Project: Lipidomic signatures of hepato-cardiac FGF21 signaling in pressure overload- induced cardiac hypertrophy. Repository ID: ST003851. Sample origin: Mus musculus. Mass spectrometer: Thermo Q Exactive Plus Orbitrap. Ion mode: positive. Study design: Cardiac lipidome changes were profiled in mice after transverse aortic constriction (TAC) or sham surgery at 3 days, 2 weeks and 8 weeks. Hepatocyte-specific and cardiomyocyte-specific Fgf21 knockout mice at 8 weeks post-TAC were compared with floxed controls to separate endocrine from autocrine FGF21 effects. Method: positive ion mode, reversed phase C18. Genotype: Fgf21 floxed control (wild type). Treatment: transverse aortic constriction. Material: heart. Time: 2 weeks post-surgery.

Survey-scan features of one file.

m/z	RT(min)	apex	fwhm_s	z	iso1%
533.2802	2.03	8.9e4	5	-	-
508.3767	2.04	9.1e4	7	-	-
696.5264	2.04	8.1e4	3	-	-
444.3797	2.05	6.7e4	3	-	-
431.3846	2.07	1.4e5	5	-	-
510.4370	2.07	1.0e5	4	-	-
206.1022	2.08	6.9e4	272	-	-
400.3937	2.08	6.8e4	4	-	-
584.3952	2.09	2.1e5	4	1	38
652.5002	2.09	8.2e4	4	-	-
560.3871	2.10	2.2e5	4	1	38
504.3246	2.10	9.3e4	4	-	-
546.3713	2.12	3.2e5	4	1	33
459.2657	2.12	1.3e5	4	-	-
488.4101	2.12	9.8e4	6	-	-
850.5428	2.12	9.3e4	6	2	91
195.1228	2.14	1.7e5	14	-	-
466.4095	2.14	1.0e5	6	-	-
604.1294	2.14	1.0e5	5	-	-
538.3867	2.16	1.4e6	6	1	28
510.3917	2.16	3.4e5	7	1	26
698.3402	2.16	3.0e5	5	1	31
740.3871	2.16	2.3e5	5	1	46
754.4028	2.16	1.6e5	5	-	-
670.3089	2.16	1.3e5	5	1	40
653.2823	2.16	1.2e5	4	-	-
712.3556	2.16	1.2e5	5	1	34
560.3689	2.16	7.3e4	6	-	-
608.4731	2.16	7.2e4	4	-	-
466.3288	2.18	8.7e5	6	1	28
442.3886	2.18	9.5e4	9	-	-
682.3630	2.18	7.1e4	4	-	-
488.3109	2.20	8.8e4	6	-	-
540.3473	2.21	6.9e4	5	1	35
384.3835	2.22	1.2e5	4	-	-
244.1907	2.25	7.3e4	13	-	-
433.2851	2.26	1.4e6	4	1	30
432.2780	2.26	2.5e5	4	-	-
431.3849	2.26	1.7e5	4	1	28
445.4002	2.26	7.1e4	4	-	-
326.3055	2.27	6.8e4	5	-	-
468.3452	2.28	7.9e4	6	-	-
430.3893	2.31	2.3e5	5	1	24
623.5728	2.34	1.8e5	4	1	37
484.4364	2.39	1.3e5	5	1	31
695.5576	2.39	9.6e4	5	1	49
195.1229	2.40	1.5e5	7	-	-
452.3866	2.42	8.3e4	4	-	-
930.4273	2.48	1.7e5	5	1	55
885.3688	2.48	1.1e5	5	1	68
902.3955	2.48	9.9e4	5	1	59
972.4739	2.48	7.8e4	4	1	67
503.8586	2.48	7.2e4	5	2	67
944.4430	2.48	6.9e4	4	1	63
328.3211	2.49	7.1e5	4	1	22
525.8720	2.49	1.5e5	5	2	73
195.1228	2.50	1.5e5	4	-	-
544.3926	2.50	1.4e5	4	1	33
558.4082	2.50	9.1e4	4	-	-
239.2248	2.51	9.4e4	50	-	-
369.3516	2.51	7.7e4	5	-	-
641.5291	2.51	7.6e4	5	1	46
655.5451	2.51	6.9e4	4	1	43
340.3936	2.54	9.6e4	6	-	-
695.5574	2.56	7.3e4	5	1	51
450.3791	2.58	1.5e5	6	1	25
455.3345	2.59	4.2e5	5	1	21
478.4104	2.59	3.9e5	5	1	27
415.3419	2.59	2.0e5	5	1	23
492.4261	2.59	1.5e5	5	1	28
310.3102	2.59	7.9e4	5	-	-
552.4030	2.60	9.1e5	7	1	30
284.2945	2.60	2.4e5	5	1	20
225.2090	2.62	2.1e5	50	-	-
512.3952	2.62	9.8e4	5	-	-
454.4257	2.63	1.6e5	5	1	29
466.3682	2.65	7.3e5	5	1	35
456.4050	2.65	2.9e5	9	1	29
525.8720	2.65	8.1e4	5	2	79
578.4185	2.66	1.0e5	7	1	33
349.2735	2.66	7.4e4	5	-	-
628.1957	2.71	4.3e5	5	1	44
458.4722	2.71	3.7e5	5	1	32
211.1936	2.71	1.7e5	50	-	-
656.2267	2.71	1.5e5	4	1	48
482.4205	2.71	1.2e5	9	1	26
598.4110	2.75	2.1e5	4	1	41
468.4415	2.76	2.2e5	5	1	27
458.4206	2.88	1.8e5	6	1	32
450.4307	2.89	9.3e5	5	1	31
195.1229	2.89	1.6e5	25	-	-
401.3413	2.91	1.7e5	3	-	-
468.4414	2.91	1.5e5	5	-	-
770.6684	2.91	8.3e4	6	-	-
770.5362	2.94	4.9e5	5	1	47
194.1175	2.94	4.4e5	282	-	-
742.6372	2.94	3.2e5	5	-	-
437.1937	2.94	2.4e5	6	-	-
453.2538	2.94	2.2e5	7	-	-
184.9856	2.94	1.8e5	8	-	-
229.2274	2.94	1.6e5	8	-	-
460.2584	2.94	1.3e5	5	-	-
838.5603	2.94	1.1e5	6	-	-
186.9810	2.94	8.1e4	8	-	-
334.1856	2.94	7.6e4	11	-	-
754.5024	2.94	7.5e4	5	-	-
300.1442	2.94	6.8e4	271	-	-
359.3155	2.96	9.1e5	5	1	22
769.6483	2.96	8.3e5	6	1	43
443.2682	2.96	7.9e5	8	1	24
341.3048	2.96	6.8e5	6	1	23
557.4440	2.96	6.7e5	3	-	-
746.5964	2.96	6.5e5	5	-	-
801.5770	2.96	6.4e5	5	1	44
185.9835	2.96	3.6e5	13	-	-
376.3422	2.96	3.5e5	6	1	20
427.2906	2.96	3.2e5	6	1	27
175.9546	2.96	2.7e5	5	-	-
763.5663	2.96	2.2e5	5	1	44
818.5673	2.96	1.9e5	4	-	-
768.6516	2.96	1.9e5	5	-	-
174.9568	2.96	1.8e5	5	-	-
365.3236	2.96	1.7e5	4	-	-
195.1228	2.96	1.7e5	11	-	-
415.2114	2.96	1.7e5	160	1	30
741.5829	2.96	1.5e5	4	1	50
791.5479	2.96	1.3e5	4	-	-
785.5998	2.96	1.2e5	5	1	69
169.0858	2.96	1.2e5	204	-	-
202.9736	2.96	1.1e5	4	-	-
463.3376	2.96	1.1e5	6	-	-
290.1596	2.96	9.6e4	7	-	-
201.9757	2.96	8.3e4	4	-	-
382.3313	2.96	8.2e4	6	-	-
783.6638	2.97	6.7e5	8	1	46
782.6673	2.97	1.5e5	6	-	-
792.5181	2.97	9.8e4	5	1	49
511.2560	2.98	1.5e5	9	-	-
376.2327	2.98	1.2e5	185	-	-
330.3366	2.98	7.4e4	155	-	-
408.2591	2.98	7.3e4	275	-	-
478.3892	3.04	1.7e6	4	1	33
450.3578	3.04	1.3e6	4	1	30
492.4048	3.04	1.2e6	4	1	31
413.2662	3.04	5.5e5	4	1	31
464.3737	3.04	3.7e5	4	1	31
435.3219	3.04	8.9e4	4	-	-
539.4424	3.09	1.1e5	4	-	-
394.3679	3.10	2.9e5	5	1	27
566.4181	3.11	7.6e4	6	-	-
767.6147	3.11	6.7e4	4	-	-
371.3153	3.13	3.7e5	6	1	26
416.3733	3.13	2.7e5	5	1	23
430.3890	3.13	1.7e5	6	1	25
538.4233	3.13	1.4e5	8	1	29
195.1226	3.14	1.5e5	4	-	-
470.4196	3.15	6.9e4	10	-	-
494.3601	3.16	2.7e5	5	1	26
489.8704	3.16	9.4e4	3	2	68
483.4151	3.16	7.2e4	3	-	-
484.3844	3.18	1.4e5	206	-	-
667.4603	3.19	1.3e5	4	2	112
239.2246	3.19	1.1e5	102	-	-
213.1905	3.19	7.9e4	101	-	-
486.3553	3.20	1.3e5	137	-	-
800.6458	3.20	1.1e5	3	-	-
500.3710	3.22	6.7e4	139	-	-
679.3641	3.23	1.6e6	4	1	35
694.3999	3.23	9.6e5	4	1	36
665.3486	3.23	8.7e5	4	-	-
643.2925	3.23	3.9e5	4	1	39
736.4101	3.23	3.2e5	4	1	45
736.4461	3.23	3.1e5	4	-	-
652.3528	3.23	1.6e5	4	-	-
195.1227	3.23	1.5e5	9	-	-
468.3893	3.23	1.2e5	182	-	-
496.3763	3.25	7.9e4	5	-	-
822.5652	3.26	2.4e5	5	1	54
693.5779	3.26	1.3e5	3	-	-
808.5493	3.26	7.2e4	5	-	-
486.5035	3.28	4.8e5	6	1	35
820.5492	3.29	1.9e5	5	1	46
458.4205	3.30	1.0e6	4	1	30
844.6722	3.30	8.0e4	3	-	-
756.6199	3.32	2.2e5	4	-	-
560.4232	3.32	1.7e5	4	-	-
574.4389	3.32	8.7e4	3	-	-
490.4254	3.33	2.1e5	6	1	35
526.4106	3.33	1.0e5	4	-	-
667.4605	3.33	7.4e4	5	2	73
662.4099	3.35	1.6e5	4	-	-
651.6033	3.35	8.8e4	4	-	-
676.4258	3.35	7.6e4	4	-	-
312.3255	3.35	7.1e4	3	-	-
759.5649	3.36	1.1e6	4	1	41
881.5889	3.36	8.0e4	4	-	-
550.4831	3.36	7.0e4	4	-	-
450.3939	3.37	1.7e5	4	1	31
195.1228	3.38	1.5e5	12	-	-
512.4679	3.40	7.5e4	4	-	-
